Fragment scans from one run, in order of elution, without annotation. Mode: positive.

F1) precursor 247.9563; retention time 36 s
224.9326 | 100
84.9599 | 61
242.9513 | 40
201.9241 | 38
206.9220 | 32
128.0193 | 24
219.9349 | 22
129.0203 | 14
82.0266 | 11
200.9233 | 9

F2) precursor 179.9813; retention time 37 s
80.9480 | 100
96.9952 | 96
138.9996 | 70
82.9450 | 56
82.0266 | 51
157.0104 | 42
100.0243 | 16
137.9982 | 15
156.0084 | 13
179.9813 | 12

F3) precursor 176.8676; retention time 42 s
80.9481 | 100
136.0011 | 53
82.9451 | 42
154.0116 | 37
118.0349 | 4

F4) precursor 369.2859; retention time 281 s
369.2862 | 100
333.1332 | 27
352.1430 | 25
100.1121 | 21
305.1386 | 20
287.1282 | 18
351.1445 | 18
334.1351 | 15
209.1652 | 14
253.1546 | 14

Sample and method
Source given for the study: environmental samples
Instrument: Q Exactive
Material: reef water dissolved organic matter
Setting: coral reef
Data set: Moorea2021 Diel PearlJam Recharge
